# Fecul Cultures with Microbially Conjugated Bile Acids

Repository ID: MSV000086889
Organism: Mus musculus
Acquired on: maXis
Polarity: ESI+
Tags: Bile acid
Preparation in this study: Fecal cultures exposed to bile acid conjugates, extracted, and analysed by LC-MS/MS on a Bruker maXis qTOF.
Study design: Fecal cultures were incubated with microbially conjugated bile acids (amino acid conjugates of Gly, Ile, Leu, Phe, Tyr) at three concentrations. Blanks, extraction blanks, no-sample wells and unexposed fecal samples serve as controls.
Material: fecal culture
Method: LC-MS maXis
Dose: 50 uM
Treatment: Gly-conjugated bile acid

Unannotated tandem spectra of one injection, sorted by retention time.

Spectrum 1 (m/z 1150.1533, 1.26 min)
m/z	height (%)
229.1528	100
230.1573	18
231.1576	14
914.3223	5
559.1573	5
360.1137	5
233.1630	4

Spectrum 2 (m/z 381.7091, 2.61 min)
m/z	height (%)
136.0746	100
129.1012	43
215.1378	25
137.0790	23
181.0968	14
147.0409	14
119.0490	13
156.0731	10
240.1370	10
120.0793	9
188.0554	9
276.1574	8
234.0627	7
171.0711	7

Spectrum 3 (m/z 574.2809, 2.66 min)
m/z	height (%)
243.1055	100
226.0803	92
372.1459	61
132.0752	41
355.1191	30
209.0498	20
152.0589	19
215.1293	18
203.1364	14
313.1027	14
337.1115	14
338.0972	14
129.1030	12
296.0866	12

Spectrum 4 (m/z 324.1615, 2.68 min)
m/z	height (%)
272.1336	100
213.0861	17
200.1499	15
273.1351	12
227.1107	8
183.1463	7
112.0868	6
213.1236	6
271.1520	6
255.1037	5
120.0797	5
199.0720	5
183.1166	5
229.1521	5

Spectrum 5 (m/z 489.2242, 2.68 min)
m/z	height (%)
203.1002	100
318.1266	63
231.0962	38
262.1373	27
245.0733	22
390.2008	17
171.0754	16
129.1013	15
185.0904	15
319.1247	14
204.1039	14
246.1048	13
140.0701	13
373.1785	13

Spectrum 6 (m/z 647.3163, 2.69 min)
m/z	height (%)
583.3234	100
647.3102	49
244.1348	22
189.0841	16
566.2900	12
213.0847	10
255.1091	10
241.0862	9
584.3090	9
453.2067	9
240.1723	9
470.2512	8
272.1466	8
351.1790	8

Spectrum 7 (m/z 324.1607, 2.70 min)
m/z	height (%)
272.1328	100
200.1502	23
273.1367	11
255.1058	9
213.0882	8
271.1495	8
112.0866	8
84.0786	7
174.1341	7
120.0804	6
141.1005	6
229.1453	6
213.1152	6
157.1079	5

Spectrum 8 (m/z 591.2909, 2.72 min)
m/z	height (%)
332.1421	100
591.2890	32
235.0891	22
251.1478	22
223.1514	21
185.0898	20
110.0691	17
333.1497	16
314.1302	13
379.1975	8
115.0832	6
253.1252	6
187.1044	5
431.2120	5

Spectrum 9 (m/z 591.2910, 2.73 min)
m/z	height (%)
332.1433	100
591.2916	35
223.1537	23
251.1477	20
185.0919	17
235.0903	14
333.1458	12
110.0692	9
314.1343	5
431.2070	5
138.0645	5
371.1542	4
130.0503	4
361.1927	4

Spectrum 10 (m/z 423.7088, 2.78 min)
m/z	height (%)
419.1662	100
272.1332	42
200.0988	39
201.0835	27
183.1472	27
110.0691	21
420.1775	18
136.0751	15
130.0460	12
327.1853	11
249.1584	11
127.0831	11
210.0863	11
273.1393	10

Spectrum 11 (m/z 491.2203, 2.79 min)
m/z	height (%)
175.0883	100
229.1524	81
127.0851	58
182.0430	40
203.0833	32
422.2046	25
129.1030	23
171.0763	21
294.1104	18
197.1283	16
104.0518	15
176.0937	15
205.0841	15
263.0691	12

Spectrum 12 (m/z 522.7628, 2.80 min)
m/z	height (%)
332.1416	100
242.1465	31
185.0889	28
235.0876	25
472.2383	21
148.0566	17
157.0941	13
86.0938	13
240.1313	12
373.1720	11
333.1442	10
131.1169	10
102.0538	9
217.0801	9

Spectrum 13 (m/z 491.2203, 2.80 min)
m/z	height (%)
229.1545	100
175.0892	60
129.1020	36
127.0846	31
182.0408	28
263.0692	27
203.0822	22
171.0755	15
230.1532	14
276.1006	12
422.2014	11
277.0846	10
230.1065	8
231.1575	8

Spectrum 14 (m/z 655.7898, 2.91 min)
m/z	height (%)
229.1522	100
175.0873	36
203.0831	18
219.0946	15
655.7993	13
230.1565	12
485.2514	10
148.0596	10
332.1315	9
127.0829	7
533.2407	7
348.1342	6
560.2302	5
216.1076	5

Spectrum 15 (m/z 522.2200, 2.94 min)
m/z	height (%)
318.1294	100
171.0745	19
319.1290	18
250.1156	17
177.0993	10
129.0989	9
217.1178	9
136.0769	8
120.0773	7
520.2653	6
278.1180	5
213.1567	4
146.0570	4
143.1202	4

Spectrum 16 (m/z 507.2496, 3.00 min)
m/z	height (%)
213.1208	100
110.0698	42
129.1027	41
244.1625	39
199.1406	27
143.1144	22
171.1119	21
266.1637	17
244.1259	16
263.1381	16
156.0757	15
187.1055	15
116.0649	14
279.1323	14

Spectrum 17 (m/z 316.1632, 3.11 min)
m/z	height (%)
272.1309	100
213.0834	25
200.1484	23
112.0850	18
273.1346	14
183.1220	13
255.1032	11
227.1117	10
175.1198	8
157.1061	7
195.0752	7
185.0876	6
104.0545	6
113.0872	5

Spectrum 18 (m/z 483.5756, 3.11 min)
m/z	height (%)
129.0983	100
148.0585	82
217.1178	73
217.0800	62
130.0467	58
127.0845	45
199.0700	43
102.0513	40
175.0883	37
240.1244	35
244.1288	34
245.0749	31
235.0932	24
357.2063	24

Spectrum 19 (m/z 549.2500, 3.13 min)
m/z	height (%)
229.1509	100
244.1292	35
230.1523	17
101.0677	14
143.1101	13
500.2064	12
258.1051	12
483.1736	12
226.0787	10
244.0894	9
386.1533	9
369.1782	9
358.1327	9
241.0793	8

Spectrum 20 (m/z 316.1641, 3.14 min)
m/z	height (%)
272.1322	100
213.0843	21
273.1364	15
183.1211	13
200.1458	12
227.1124	11
255.1037	9
195.0746	7
157.1044	7
104.0506	6
140.0757	5
129.0965	4
185.0878	4
230.1584	4

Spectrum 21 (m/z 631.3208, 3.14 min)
m/z	height (%)
631.3167	100
229.1531	47
255.1094	41
415.2161	35
416.2189	26
284.1225	24
186.1231	23
244.1269	23
155.0812	19
272.1375	16
614.2860	16
518.2307	16
262.1255	16
229.1176	14

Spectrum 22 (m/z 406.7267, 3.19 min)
m/z	height (%)
217.1148	100
203.1215	70
186.0820	39
183.1493	37
175.1046	33
155.1150	31
211.1455	29
285.1514	28
158.0923	22
312.1918	22
226.1147	19
184.1517	18
129.1000	15
201.1225	15

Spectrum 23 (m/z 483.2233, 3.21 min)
m/z	height (%)
175.0865	100
127.0842	75
129.0997	69
203.0826	46
406.2086	22
261.0889	21
260.1044	16
242.1848	15
407.2074	14
217.0789	13
104.0523	13
447.1523	11
233.0932	11
245.0718	11

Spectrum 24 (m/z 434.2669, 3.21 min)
m/z	height (%)
244.1263	100
147.0760	44
187.1067	21
129.1009	15
116.0676	13
219.1495	13
245.1308	12
136.0732	10
227.1001	10
369.2474	9
143.1122	8
247.1461	7
197.1264	7
216.1316	7

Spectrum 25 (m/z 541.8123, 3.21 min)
m/z	height (%)
244.1281	100
245.1292	14
147.0749	14
279.0900	11
227.1043	6
530.2900	5
263.1315	4
157.1328	3
102.0535	3
314.1810	3
216.1354	3
246.1320	3
314.1343	3
431.2291	3

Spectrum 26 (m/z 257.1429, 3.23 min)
m/z	height (%)
110.0698	100
120.0782	31
86.0955	20
166.0572	15
235.1178	15
93.0432	11
103.0549	11
111.0777	9
95.0576	7
138.0636	7
223.1468	6
251.1388	5
148.0513	5
234.1202	5

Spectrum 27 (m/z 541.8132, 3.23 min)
m/z	height (%)
244.1272	100
147.0754	15
245.1284	13
216.0993	6
227.0967	5
279.0919	4
228.1282	4
130.0491	4
440.2510	3
246.1374	3
301.1933	3
87.0967	3
129.1001	3
169.1319	3

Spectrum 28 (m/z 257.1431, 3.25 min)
m/z	height (%)
110.0700	100
120.0784	39
235.1190	36
111.0751	15
145.0807	13
93.0465	12
166.0565	11
223.1531	10
236.1187	9
163.0793	9
121.0377	8
178.1275	8
162.0979	8
173.0913	7

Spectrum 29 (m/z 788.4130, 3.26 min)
m/z	height (%)
788.4175	100
771.4001	4
156.0721	4
286.1447	4
269.1141	4
675.3300	4
102.0526	3
318.1314	3
231.0937	3
219.1323	3
86.0961	3
129.0979	3
230.1157	2
528.2980	2

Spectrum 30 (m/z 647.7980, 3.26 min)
m/z	height (%)
229.1522	100
244.1261	17
230.1563	15
440.2515	8
360.1931	5
256.0910	4
387.2155	3
310.2054	3
129.0998	3
145.0632	2
197.1272	2
268.1591	2
606.3015	2
104.0501	2
